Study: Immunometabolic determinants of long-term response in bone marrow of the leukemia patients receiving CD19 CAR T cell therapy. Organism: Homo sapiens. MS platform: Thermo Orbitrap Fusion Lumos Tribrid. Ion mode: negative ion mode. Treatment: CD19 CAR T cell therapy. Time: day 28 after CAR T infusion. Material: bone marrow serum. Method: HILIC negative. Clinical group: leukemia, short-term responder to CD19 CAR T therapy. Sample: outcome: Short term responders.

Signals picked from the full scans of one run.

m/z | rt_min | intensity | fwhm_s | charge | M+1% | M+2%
92.928 | 5.88 | 1.4e6 | 2 | - | - | -
267.073 | 5.88 | 5.4e5 | 4 | 1 | 9 | -
465.250 | 5.88 | 4.1e5 | 2 | 1 | 30 | -
144.870 | 5.88 | 3.7e5 | 3 | - | - | -
128.999 | 5.88 | 3.5e5 | 3 | - | - | -
505.209 | 5.88 | 2.7e5 | 2 | - | - | -
160.936 | 5.88 | 2.5e5 | 5 | - | - | -
130.996 | 5.88 | 2.3e5 | 3 | - | - | -
279.099 | 5.88 | 2.1e5 | 2 | - | - | -
507.224 | 5.88 | 2.0e5 | 2 | - | - | -
148.864 | 5.88 | 1.2e5 | 3 | - | - | -
96.970 | 5.88 | 8.6e4 | 5 | - | - | -
328.162 | 5.88 | 7.6e4 | 2 | - | - | -
110.899 | 5.88 | 7.6e4 | 3 | - | - | -
255.822 | 5.89 | 1.2e6 | 5 | - | - | -
257.819 | 5.89 | 1.1e6 | 4 | - | - | -
73.030 | 5.89 | 6.2e5 | 2 | - | - | -
309.102 | 5.89 | 6.1e5 | 2 | - | - | -
259.816 | 5.89 | 3.5e5 | 4 | - | - | -
116.010 | 5.89 | 1.0e5 | 9 | - | - | -
256.822 | 5.89 | 7.4e4 | 4 | 1 | 29 | 96
219.845 | 5.90 | 1.9e5 | 5 | - | - | -
221.842 | 5.90 | 1.2e5 | 5 | - | - | -
255.135 | 5.90 | 7.9e4 | 3 | - | - | -
103.040 | 5.91 | 1.4e6 | 2 | - | - | -
70.946 | 5.91 | 4.3e5 | 3 | - | - | -
158.082 | 5.91 | 1.6e5 | 3 | - | - | -
166.132 | 5.92 | 5.5e5 | 3 | 1 | 7 | -
357.183 | 5.93 | 1.2e5 | 3 | 2 | 35 | -
73.029 | 5.94 | 5.9e5 | 4 | - | - | -
139.985 | 5.94 | 2.2e5 | 7 | - | - | -
447.276 | 5.94 | 1.2e5 | 4 | 1 | 31 | -
124.040 | 5.95 | 8.7e4 | 4 | - | - | -
73.029 | 6.01 | 4.4e5 | 3 | - | - | -
87.973 | 6.02 | 3.5e5 | 9 | - | - | -
72.943 | 6.03 | 6.8e5 | 18 | - | - | -
75.009 | 6.05 | 5.0e5 | 4 | - | - | -
70.946 | 6.06 | 7.5e5 | 15 | - | - | -
142.973 | 6.06 | 3.5e5 | 15 | - | - | -
140.976 | 6.06 | 3.4e5 | 15 | - | - | -
89.970 | 6.06 | 3.0e5 | 15 | - | - | -
195.976 | 6.06 | 2.1e5 | 14 | - | - | -
125.946 | 6.06 | 1.4e5 | 15 | - | - | -
144.970 | 6.06 | 1.1e5 | 15 | - | - | -
197.973 | 6.06 | 9.8e4 | 14 | - | - | -
106.923 | 6.06 | 8.7e4 | 14 | - | - | -
87.973 | 6.07 | 4.4e5 | 7 | - | - | -
193.979 | 6.07 | 1.7e5 | 13 | - | - | -
123.949 | 6.07 | 1.4e5 | 15 | - | - | -
74.940 | 6.07 | 1.3e5 | 12 | - | - | -
108.920 | 6.07 | 9.3e4 | 14 | - | - | -
151.071 | 6.08 | 4.7e5 | 13 | - | - | -
87.009 | 6.08 | 4.5e5 | 2 | 1 | 5 | -
277.145 | 6.08 | 1.4e5 | 12 | 1 | 18 | -
121.044 | 6.09 | 7.3e5 | 8 | 1 | 4 | 1
129.056 | 6.09 | 6.8e5 | 15 | 1 | 7 | -
121.078 | 6.09 | 1.7e5 | 12 | - | - | -
162.982 | 6.09 | 1.5e5 | 17 | - | - | -
88.004 | 6.09 | 8.1e4 | 16 | - | - | -
77.055 | 6.09 | 8.1e4 | 8 | - | - | -
134.866 | 6.10 | 1.1e5 | 14 | - | - | -
428.077 | 6.12 | 1.1e6 | 3 | 1 | 16 | 3
194.906 | 6.12 | 3.0e5 | 3 | - | - | -
164.836 | 6.12 | 1.7e5 | 9 | - | - | -
208.935 | 6.12 | 1.1e5 | 3 | - | - | -
113.994 | 6.12 | 8.4e4 | 3 | - | - | -
210.931 | 6.12 | 7.5e4 | 9 | - | - | -
160.842 | 6.13 | 5.9e5 | 13 | - | - | -
162.839 | 6.13 | 5.5e5 | 13 | - | - | -
222.077 | 6.13 | 1.9e5 | 3 | - | - | -
132.868 | 6.13 | 1.5e5 | 14 | - | - | -
145.062 | 6.13 | 1.3e5 | 3 | - | - | -
103.040 | 6.14 | 9.5e5 | 17 | - | - | -
156.912 | 6.14 | 2.0e5 | 8 | - | - | -
619.290 | 6.14 | 1.5e5 | 3 | 1 | 33 | -
152.117 | 6.14 | 1.0e5 | 21 | - | - | -
131.035 | 6.15 | 1.6e5 | 8 | - | - | -
113.994 | 6.15 | 1.2e5 | 4 | - | - | -
158.910 | 6.15 | 8.9e4 | 9 | - | - | -
128.999 | 6.16 | 6.7e5 | 4 | - | - | -
223.029 | 6.16 | 5.1e5 | 3 | - | - | -
130.996 | 6.16 | 4.7e5 | 3 | - | - | -
225.026 | 6.16 | 4.6e5 | 3 | - | - | -
227.023 | 6.16 | 1.3e5 | 3 | - | - | -
203.997 | 6.16 | 9.4e4 | 3 | - | - | -
132.993 | 6.16 | 7.5e4 | 3 | - | - | -
167.046 | 6.16 | 5.7e5 | 2 | - | - | -
462.178 | 6.16 | 1.9e5 | 5 | 1 | 26 | -
123.056 | 6.16 | 1.1e5 | 2 | - | - | -
313.093 | 6.16 | 8.1e4 | 5 | - | - | -
144.030 | 6.16 | 8.0e4 | 3 | - | - | -
255.822 | 6.17 | 1.5e6 | 12 | - | - | -
194.046 | 6.17 | 6.4e5 | 2 | - | - | -
260.033 | 6.17 | 4.7e5 | 3 | 1 | 11 | 33
100.004 | 6.17 | 1.2e5 | 3 | - | - | -
130.087 | 6.17 | 1.1e5 | 4 | - | - | -
323.982 | 6.17 | 1.0e5 | 3 | - | - | -
258.819 | 6.17 | 9.7e4 | 11 | - | - | -
253.827 | 6.17 | 8.0e4 | 12 | - | - | -
150.056 | 6.17 | 7.8e4 | 3 | - | - | -
595.290 | 6.18 | 2.0e5 | 3 | 1 | 33 | -
299.866 | 6.18 | 7.9e4 | 9 | - | - | -
221.842 | 6.19 | 1.6e5 | 9 | - | - | -
232.976 | 6.19 | 9.8e4 | 3 | - | - | -
212.911 | 6.19 | 7.7e4 | 8 | - | - | -
297.869 | 6.19 | 7.5e4 | 9 | - | - | -
92.928 | 6.20 | 1.2e6 | 2 | - | - | -
123.902 | 6.20 | 2.1e5 | 13 | - | - | -
181.000 | 6.20 | 1.7e5 | 12 | - | - | -
252.045 | 6.20 | 1.2e5 | 4 | - | - | -
171.114 | 6.20 | 9.7e4 | 5 | - | - | -
481.245 | 6.20 | 9.4e4 | 5 | 1 | 30 | -
213.880 | 6.20 | 9.2e4 | 13 | - | - | -
240.074 | 6.20 | 9.2e4 | 3 | - | - | -
282.991 | 6.20 | 9.0e4 | 3 | - | - | -
219.078 | 6.20 | 8.1e4 | 13 | - | - | -
280.993 | 6.20 | 8.0e4 | 3 | - | - | -
543.298 | 6.21 | 8.4e5 | 2 | 1 | 31 | 33
507.321 | 6.21 | 4.9e5 | 2 | 1 | 24 | -
269.055 | 6.21 | 4.1e5 | 4 | 1 | 8 | 33
493.305 | 6.21 | 4.1e5 | 2 | 1 | 25 | -
159.939 | 6.21 | 2.2e5 | 14 | 1 | 9 | -
122.985 | 6.21 | 1.8e5 | 3 | - | - | -
241.119 | 6.21 | 1.4e5 | 4 | - | - | -
78.959 | 6.21 | 1.4e5 | 3 | - | - | -
565.280 | 6.21 | 1.1e5 | 3 | - | - | -
221.852 | 6.21 | 1.1e5 | 20 | - | - | -
96.970 | 6.21 | 1.1e5 | 13 | - | - | -
145.062 | 6.21 | 9.4e4 | 4 | - | - | -
611.381 | 6.21 | 8.8e4 | 6 | 1 | 49 | -
125.900 | 6.21 | 8.6e4 | 13 | - | - | -
218.093 | 6.21 | 7.9e4 | 10 | - | - | -
160.936 | 6.23 | 1.4e5 | 13 | - | - | -
431.229 | 6.23 | 1.3e5 | 4 | 1 | 30 | -
369.083 | 6.23 | 1.3e5 | 4 | - | - | -
157.037 | 6.23 | 1.2e5 | 11 | - | - | -
139.007 | 6.23 | 8.9e4 | 3 | - | - | -
151.061 | 6.24 | 3.0e5 | 6 | - | - | -
187.038 | 6.25 | 8.8e5 | 7 | 1 | 5 | 33
347.163 | 6.25 | 2.5e5 | 4 | 1 | 18 | -
223.098 | 6.25 | 1.9e5 | 3 | - | - | -
134.902 | 6.25 | 1.5e5 | 13 | - | - | -
134.904 | 6.25 | 9.8e4 | 11 | - | - | -
265.119 | 6.26 | 4.2e5 | 3 | 1 | 19 | -
302.115 | 6.26 | 1.9e5 | 3 | - | - | -
93.997 | 6.26 | 1.4e5 | 3 | - | - | -
179.841 | 6.26 | 1.1e5 | 6 | - | - | -
196.811 | 6.26 | 9.1e4 | 19 | - | - | -
181.838 | 6.26 | 8.8e4 | 6 | - | - | -
150.890 | 6.26 | 8.4e4 | 10 | - | - | -
144.870 | 6.26 | 4.4e5 | 10 | - | - | -
526.249 | 6.26 | 2.4e5 | 2 | 1 | 30 | -
300.040 | 6.26 | 1.8e5 | 12 | - | - | -
262.620 | 6.26 | 1.4e5 | 3 | - | - | -
156.866 | 6.26 | 1.4e5 | 11 | - | - | -
325.184 | 6.26 | 1.3e5 | 13 | - | - | -
110.899 | 6.26 | 1.2e5 | 11 | - | - | -
96.976 | 6.26 | 8.1e4 | 13 | - | - | -
155.866 | 6.27 | 1.3e6 | 11 | - | - | -
94.925 | 6.27 | 1.3e6 | 20 | - | - | -
327.099 | 6.27 | 5.4e5 | 3 | 1 | 18 | -
201.802 | 6.27 | 5.1e5 | 19 | - | - | -
146.867 | 6.27 | 4.3e5 | 10 | - | - | -
138.890 | 6.27 | 3.3e5 | 11 | - | - | -
241.903 | 6.27 | 2.5e5 | 8 | - | - | -
193.816 | 6.27 | 2.2e5 | 20 | - | - | -
166.836 | 6.27 | 2.1e5 | 9 | - | - | -
154.869 | 6.27 | 2.0e5 | 11 | - | - | -
108.902 | 6.27 | 2.0e5 | 21 | - | - | -
172.843 | 6.27 | 1.9e5 | 4 | - | - | -
174.840 | 6.27 | 1.9e5 | 6 | - | - | -
157.863 | 6.27 | 1.9e5 | 12 | - | - | -
311.169 | 6.27 | 1.9e5 | 12 | 1 | 15 | -
195.045 | 6.27 | 1.6e5 | 11 | - | - | -
169.834 | 6.27 | 1.2e5 | 21 | - | - | -
116.932 | 6.27 | 1.2e5 | 27 | - | - | -
167.837 | 6.27 | 9.7e4 | 21 | - | - | -
151.874 | 6.27 | 8.5e4 | 11 | - | - | -
215.861 | 6.27 | 8.2e4 | 8 | - | - | -
137.986 | 6.27 | 7.5e4 | 5 | - | - | -
147.066 | 6.28 | 1.1e5 | 4 | - | - | -
443.156 | 6.28 | 1.0e5 | 2 | - | - | -
167.046 | 6.28 | 8.7e4 | 3 | - | - | -
118.900 | 6.28 | 7.4e4 | 12 | - | - | -
141.017 | 6.29 | 8.9e5 | 12 | 1 | 5 | -
253.083 | 6.29 | 2.5e5 | 3 | - | - | -
217.003 | 6.29 | 2.2e5 | 12 | - | - | -
118.927 | 6.29 | 1.5e5 | 17 | - | - | -
161.914 | 6.29 | 1.3e5 | 9 | - | - | -
219.855 | 6.29 | 1.3e5 | 20 | - | - | -
148.864 | 6.29 | 1.3e5 | 10 | - | - | -
127.040 | 6.29 | 1.1e5 | 3 | - | - | -
134.898 | 6.30 | 8.6e5 | 10 | - | - | -
194.906 | 6.30 | 8.3e5 | 6 | - | - | -
263.950 | 6.30 | 6.4e5 | 24 | 1 | 12 | 36
293.176 | 6.30 | 6.4e5 | 14 | 1 | 18 | -
162.843 | 6.30 | 4.0e5 | 9 | - | - | -
164.839 | 6.30 | 3.9e5 | 9 | - | - | -
239.906 | 6.30 | 3.6e5 | 9 | - | - | -
136.895 | 6.30 | 2.9e5 | 9 | 1 | 12 | -
236.953 | 6.30 | 2.7e5 | 6 | - | - | -
114.934 | 6.30 | 2.4e5 | 27 | - | - | -
173.004 | 6.30 | 2.4e5 | 9 | - | - | -
96.922 | 6.30 | 2.2e5 | 20 | - | - | -
236.105 | 6.30 | 1.8e5 | 13 | - | - | -
528.264 | 6.30 | 1.6e5 | 5 | 1 | 30 | -
170.082 | 6.30 | 1.5e5 | 7 | - | - | -
221.155 | 6.30 | 1.5e5 | 43 | - | - | -
220.971 | 6.30 | 1.4e5 | 9 | - | - | -
170.833 | 6.30 | 1.4e5 | 7 | - | - | -
116.931 | 6.30 | 1.3e5 | 9 | - | - | -
195.906 | 6.30 | 1.2e5 | 6 | - | - | -
152.884 | 6.30 | 1.2e5 | 17 | - | - | -
150.887 | 6.30 | 1.2e5 | 17 | - | - | -
179.038 | 6.30 | 1.1e5 | 12 | - | - | -
263.628 | 6.30 | 1.1e5 | 3 | 2 | 34 | -
135.898 | 6.30 | 1.1e5 | 10 | - | - | -
175.001 | 6.30 | 1.0e5 | 8 | - | - | -
371.105 | 6.30 | 9.9e4 | 9 | - | - | -
242.176 | 6.30 | 9.6e4 | 12 | - | - | -
159.041 | 6.30 | 9.1e4 | 8 | - | - | -
260.033 | 6.30 | 9.0e4 | 3 | - | - | -
172.830 | 6.30 | 9.0e4 | 6 | - | - | -
168.836 | 6.30 | 8.6e4 | 5 | - | - | -
168.832 | 6.30 | 8.5e4 | 9 | - | - | -
204.825 | 6.30 | 8.4e4 | 8 | - | - | -
329.153 | 6.30 | 8.2e4 | 8 | - | - | -
297.153 | 6.30 | 8.0e4 | 11 | - | - | -
98.972 | 6.30 | 7.6e4 | 4 | - | - | -
464.302 | 6.31 | 1.4e6 | 5 | 1 | 27 | 5
224.057 | 6.31 | 7.4e5 | 3 | - | - | -
171.947 | 6.31 | 2.4e5 | 2 | - | - | -
137.874 | 6.31 | 9.4e4 | 2 | - | - | -
279.039 | 6.32 | 1.3e5 | 3 | - | - | -
522.261 | 6.32 | 1.2e5 | 5 | 1 | 31 | 34
133.051 | 6.32 | 1.2e5 | 5 | - | - | -
110.025 | 6.32 | 7.7e4 | 19 | - | - | -
153.031 | 6.33 | 1.1e6 | 4 | 1 | 7 | -
378.242 | 6.33 | 3.8e5 | 4 | 1 | 17 | -
342.988 | 6.33 | 1.8e5 | 4 | - | - | -
306.058 | 6.33 | 1.8e5 | 4 | - | - | -
241.974 | 6.33 | 1.7e5 | 6 | - | - | -
301.021 | 6.33 | 1.2e5 | 3 | - | - | -
173.963 | 6.33 | 9.2e4 | 6 | - | - | -
183.041 | 6.33 | 9.2e4 | 4 | - | - | -
194.994 | 6.33 | 8.0e4 | 6 | - | - | -
99.926 | 6.34 | 8.5e5 | 11 | - | - | -
155.952 | 6.34 | 4.1e5 | 6 | - | - | -
213.889 | 6.34 | 1.6e5 | 8 | - | - | -
115.021 | 6.34 | 1.2e5 | 6 | - | - | -
216.981 | 6.34 | 1.0e5 | 3 | - | - | -
198.808 | 6.34 | 9.9e4 | 20 | - | - | -
215.886 | 6.34 | 9.8e4 | 8 | - | - | -
225.957 | 6.34 | 8.7e4 | 5 | - | - | -
100.926 | 6.34 | 8.3e4 | 13 | - | - | -
87.009 | 6.35 | 9.2e5 | 8 | - | - | -
186.046 | 6.35 | 7.4e5 | 4 | 1 | 11 | 25
293.034 | 6.35 | 3.0e5 | 3 | 1 | 16 | -
248.916 | 6.35 | 8.0e4 | 5 | - | - | -
226.968 | 6.35 | 7.8e4 | 5 | - | - | -
191.038 | 6.35 | 7.7e4 | 4 | - | - | -
160.061 | 6.35 | 7.7e4 | 3 | - | - | -
100.934 | 6.36 | 2.6e5 | 5 | - | - | -
71.014 | 6.36 | 2.5e5 | 5 | - | - | -
188.950 | 6.36 | 1.3e5 | 5 | - | - | -
326.894 | 6.36 | 8.1e4 | 5 | 1 | 33 | -
82.030 | 6.36 | 7.6e4 | 5 | - | - | -
201.038 | 6.38 | 4.0e5 | 5 | 1 | 15 | -
144.067 | 6.38 | 1.3e5 | 7 | - | - | -
232.976 | 6.38 | 1.1e5 | 7 | - | - | -
270.976 | 6.38 | 9.6e4 | 6 | - | - | -
88.129 | 6.38 | 8.9e4 | 5 | - | - | -
154.062 | 6.38 | 8.7e4 | 3 | - | - | -
244.094 | 6.38 | 8.5e4 | 3 | - | - | -
89.018 | 6.39 | 3.4e5 | 3 | - | - | -
347.163 | 6.39 | 8.2e4 | 4 | - | - | -
194.046 | 6.40 | 2.0e5 | 4 | - | - | -
376.226 | 6.40 | 1.2e5 | 3 | - | - | -
525.271 | 6.40 | 8.4e4 | 7 | - | - | -
129.994 | 6.40 | 7.5e4 | 9 | - | - | -
90.030 | 6.41 | 2.1e5 | 6 | - | - | -
216.854 | 6.41 | 1.8e5 | 7 | - | - | -
127.948 | 6.41 | 7.8e4 | 6 | - | - | -
246.992 | 6.42 | 1.3e6 | 3 | 1 | 7 | 4
256.059 | 6.42 | 1.3e6 | 6 | 1 | 8 | 31
227.104 | 6.42 | 9.3e4 | 4 | - | - | -
258.075 | 6.43 | 3.0e5 | 4 | - | - | -
415.198 | 6.43 | 1.5e5 | 3 | 1 | 17 | -
230.997 | 6.43 | 1.3e5 | 3 | - | - | -
260.072 | 6.43 | 9.6e4 | 3 | - | - | -
171.889 | 6.43 | 8.3e4 | 7 | - | - | -
87.020 | 6.43 | 8.2e4 | 5 | - | - | -
194.906 | 6.44 | 8.3e5 | 12 | - | - | -
511.292 | 6.44 | 4.3e5 | 4 | 1 | 31 | -
219.845 | 6.44 | 2.1e5 | 9 | - | - | -
195.906 | 6.44 | 1.4e5 | 12 | - | - | -
257.819 | 6.45 | 1.4e6 | 9 | - | - | -
92.928 | 6.45 | 1.1e6 | 2 | - | - | -
259.816 | 6.45 | 4.8e5 | 9 | - | - | -
261.892 | 6.45 | 4.2e5 | 7 | - | - | -
263.889 | 6.45 | 2.7e5 | 7 | - | - | -
236.953 | 6.45 | 2.4e5 | 6 | - | - | -
256.822 | 6.45 | 1.1e5 | 9 | - | - | -
121.944 | 6.45 | 9.1e4 | 35 | - | - | -
299.866 | 6.45 | 8.3e4 | 6 | - | - | -
297.869 | 6.45 | 8.2e4 | 7 | - | - | -
174.887 | 6.45 | 1.0e5 | 15 | - | - | -
213.880 | 6.45 | 9.1e4 | 5 | - | - | -
117.929 | 6.46 | 5.8e5 | 27 | - | - | -
118.927 | 6.46 | 1.3e5 | 9 | - | - | -
218.103 | 6.47 | 5.0e5 | 3 | - | - | -
171.947 | 6.47 | 4.7e5 | 11 | - | - | -
98.972 | 6.47 | 1.3e5 | 6 | - | - | -
323.969 | 6.48 | 4.0e5 | 3 | 1 | 16 | -
320.019 | 6.48 | 8.6e4 | 5 | - | - | -
254.935 | 6.49 | 4.3e5 | 3 | 1 | 10 | -
239.987 | 6.49 | 3.4e5 | 3 | - | - | -
333.009 | 6.49 | 2.4e5 | 2 | - | - | -
212.969 | 6.49 | 1.2e5 | 3 | - | - | -
335.073 | 6.49 | 9.1e4 | 3 | - | - | -
88.040 | 6.50 | 5.0e5 | 3 | - | - | -
133.051 | 6.50 | 1.3e5 | 4 | - | - | -
90.028 | 6.51 | 1.3e6 | 2 | - | - | -
169.098 | 6.51 | 1.3e5 | 4 | - | - | -
148.049 | 6.52 | 8.8e5 | 4 | 1 | 8 | -
100.934 | 6.52 | 5.3e5 | 5 | - | - | -
191.020 | 6.52 | 5.1e5 | 9 | - | - | -
147.045 | 6.52 | 5.1e5 | 4 | - | - | -
257.984 | 6.52 | 4.2e5 | 6 | 1 | 11 | -
129.019 | 6.52 | 3.4e5 | 5 | - | - | -
115.921 | 6.52 | 1.8e5 | 6 | - | - | -
223.034 | 6.52 | 1.4e5 | 5 | - | - | -
116.051 | 6.52 | 1.2e5 | 3 | - | - | -
134.891 | 6.52 | 1.2e5 | 11 | - | - | -
132.923 | 6.52 | 1.0e5 | 5 | - | - | -
166.072 | 6.52 | 8.0e4 | 4 | - | - | -
269.088 | 6.53 | 5.8e5 | 5 | 1 | 9 | -
261.041 | 6.53 | 5.4e5 | 3 | 1 | 9 | 32
247.078 | 6.53 | 3.1e5 | 5 | 1 | 12 | -
345.139 | 6.53 | 2.2e5 | 3 | - | - | -
288.966 | 6.53 | 2.0e5 | 3 | - | - | -
285.086 | 6.53 | 1.7e5 | 4 | - | - | -
246.075 | 6.53 | 1.7e5 | 5 | - | - | -
278.981 | 6.53 | 1.5e5 | 5 | - | - | -
293.049 | 6.53 | 1.4e5 | 6 | - | - | -
367.106 | 6.53 | 1.4e5 | 4 | 1 | 22 | -
277.015 | 6.53 | 1.3e5 | 3 | - | - | -
344.135 | 6.53 | 1.2e5 | 4 | - | - | -
319.000 | 6.53 | 1.1e5 | 3 | - | - | -
99.009 | 6.53 | 1.0e5 | 6 | - | - | -
147.030 | 6.53 | 9.6e4 | 7 | - | - | -
222.030 | 6.53 | 8.6e4 | 5 | - | - | -
383.146 | 6.53 | 7.8e4 | 3 | - | - | -
312.983 | 6.53 | 7.4e4 | 5 | - | - | -
239.060 | 6.53 | 7.4e4 | 6 | - | - | -
159.939 | 6.54 | 2.0e5 | 26 | - | - | -
201.957 | 6.54 | 1.3e5 | 6 | - | - | -
156.945 | 6.54 | 7.9e4 | 26 | - | - | -
155.002 | 6.55 | 4.4e5 | 19 | - | - | -
143.035 | 6.55 | 2.0e5 | 9 | - | - | -
117.056 | 6.55 | 1.9e5 | 21 | - | - | -
289.992 | 6.55 | 8.6e4 | 21 | - | - | -
179.056 | 6.56 | 8.6e5 | 6 | 1 | 7 | -
242.052 | 6.56 | 6.1e5 | 6 | 1 | 7 | -
113.024 | 6.56 | 2.8e5 | 10 | 1 | 9 | -
257.819 | 6.56 | 1.2e5 | 3 | - | - | -
243.018 | 6.56 | 1.1e5 | 5 | - | - | -
255.822 | 6.56 | 1.0e5 | 3 | - | - | -
85.029 | 6.56 | 7.7e4 | 11 | - | - | -
298.070 | 6.57 | 2.2e5 | 16 | 1 | 14 | 31
117.019 | 6.58 | 2.9e5 | 16 | - | - | -
220.976 | 6.58 | 2.2e5 | 4 | - | - | -
103.003 | 6.58 | 1.2e5 | 4 | - | - | -
245.984 | 6.58 | 1.1e5 | 12 | - | - | -
258.075 | 6.58 | 7.5e4 | 3 | - | - | -
283.068 | 6.59 | 1.4e6 | 3 | 1 | 10 | -
255.087 | 6.59 | 9.4e5 | 3 | 1 | 12 | -
171.066 | 6.59 | 5.9e5 | 3 | - | - | -
217.048 | 6.59 | 4.8e5 | 3 | 1 | 6 | 29
129.056 | 6.59 | 3.2e5 | 58 | - | - | -
245.043 | 6.59 | 3.1e5 | 3 | - | - | -
127.076 | 6.59 | 1.7e5 | 3 | - | - | -
211.098 | 6.59 | 1.5e5 | 4 | - | - | -
149.046 | 6.59 | 1.5e5 | 3 | - | - | -
98.025 | 6.59 | 1.4e5 | 18 | - | - | -
197.082 | 6.59 | 1.0e5 | 3 | - | - | -
245.139 | 6.59 | 8.6e4 | 4 | - | - | -
189.077 | 6.59 | 8.4e4 | 3 | - | - | -
247.040 | 6.59 | 8.1e4 | 4 | - | - | -
137.036 | 6.59 | 7.6e4 | 5 | - | - | -
131.035 | 6.60 | 9.8e5 | 2 | 1 | 4 | -
187.098 | 6.60 | 3.9e5 | 3 | 1 | 12 | -
181.014 | 6.60 | 2.4e5 | 2 | - | - | -
147.066 | 6.60 | 2.0e5 | 3 | - | - | -
190.051 | 6.60 | 1.7e5 | 4 | - | - | -
181.072 | 6.60 | 1.6e5 | 3 | - | - | -
207.077 | 6.60 | 1.2e5 | 5 | - | - | -
144.045 | 6.60 | 1.1e5 | 8 | - | - | -
243.124 | 6.60 | 1.0e5 | 3 | - | - | -
230.013 | 6.60 | 9.2e4 | 2 | - | - | -
